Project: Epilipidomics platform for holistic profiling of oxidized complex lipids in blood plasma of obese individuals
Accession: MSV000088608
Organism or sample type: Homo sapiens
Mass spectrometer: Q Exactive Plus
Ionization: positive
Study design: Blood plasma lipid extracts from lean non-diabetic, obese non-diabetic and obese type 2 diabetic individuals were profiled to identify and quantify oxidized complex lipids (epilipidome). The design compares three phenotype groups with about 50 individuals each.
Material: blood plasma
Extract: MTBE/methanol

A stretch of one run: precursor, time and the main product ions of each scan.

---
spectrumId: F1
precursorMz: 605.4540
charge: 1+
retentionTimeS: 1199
peaks:
  133.0859: 3711
  109.1012: 5639
  98.0983: 3747
  95.0861: 9999
  83.0864: 4489
  81.0707: 7323
  69.0708: 5429
  60.0131: 3457
  57.0707: 3986
  50.9116: 3557

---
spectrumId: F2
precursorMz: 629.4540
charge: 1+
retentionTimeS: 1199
peaks:
  373.2816: 9999
  139.0209: 4108
  137.1826: 4274
  117.0152: 3293
  89.0602: 5839
  71.0866: 4082

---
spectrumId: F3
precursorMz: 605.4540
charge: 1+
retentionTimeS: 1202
peaks:
  547.0592: 5288
  537.6709: 5629
  299.3053: 5043
  278.8383: 4851
  241.9667: 5463
  109.1012: 6240
  97.1016: 6288
  95.0859: 9999
  83.0863: 7485
  81.0707: 8715
  72.9129: 5112
  69.0708: 5761
  67.0548: 5668
  57.0708: 8027
  55.0552: 8178

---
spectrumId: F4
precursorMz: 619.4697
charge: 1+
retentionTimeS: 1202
peaks:
  264.0173: 570
  240.2954: 571
  189.3472: 507
  98.8647: 506
  97.7098: 1039
  97.7041: 1598
  71.2708: 9999
  58.4951: 468

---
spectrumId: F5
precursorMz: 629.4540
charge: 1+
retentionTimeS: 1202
peaks:
  626.9984: 3083
  373.2816: 9999
  366.1895: 3142
  228.2127: 2915
  51.9044: 2656

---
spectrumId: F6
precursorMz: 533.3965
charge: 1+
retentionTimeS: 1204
peaks:
  295.8494: 2129
  263.1649: 9999
  143.0161: 4477
  73.9616: 1808
  57.0706: 3889
  55.0187: 5214
  50.9661: 1662

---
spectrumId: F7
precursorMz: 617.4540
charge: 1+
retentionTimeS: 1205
peaks:
  350.1551: 3415
  337.3701: 3659
  305.2967: 2925
  258.7783: 3088
  249.1089: 9999
  97.1010: 3620
  95.0857: 7690
  81.0704: 6464
  71.9840: 3003
  67.0550: 4162
  55.0551: 3371

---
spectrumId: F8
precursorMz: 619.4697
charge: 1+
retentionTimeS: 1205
peaks:
  472.0616: 9999
  95.0857: 9286
  92.9885: 8798
  81.0706: 9491

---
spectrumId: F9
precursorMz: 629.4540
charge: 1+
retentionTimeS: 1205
peaks:
  373.2836: 9999
  199.8103: 3547
  114.9650: 4255
  89.0603: 5898
  53.0745: 3764

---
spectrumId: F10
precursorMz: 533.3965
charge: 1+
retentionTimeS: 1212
peaks:
  263.1633: 9999
  176.0770: 2834
  143.0162: 3447
  133.0904: 2741
  101.8643: 2524
  89.0602: 3435
  57.0707: 6948
  55.0186: 4982

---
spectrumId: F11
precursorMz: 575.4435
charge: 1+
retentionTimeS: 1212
peaks:
  295.8311: 6562
  116.8835: 5810
  95.0855: 6088
  81.0703: 9999
  69.0708: 7753
  67.0550: 8119

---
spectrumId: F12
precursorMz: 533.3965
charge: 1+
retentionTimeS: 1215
peaks:
  477.5094: 3838
  470.3075: 4045
  373.0543: 4199
  263.1628: 7778
  248.1391: 4191
  101.9361: 3361
  97.0944: 3554
  89.0604: 4035
  57.0709: 6157
  55.9608: 3603
  55.0188: 9999
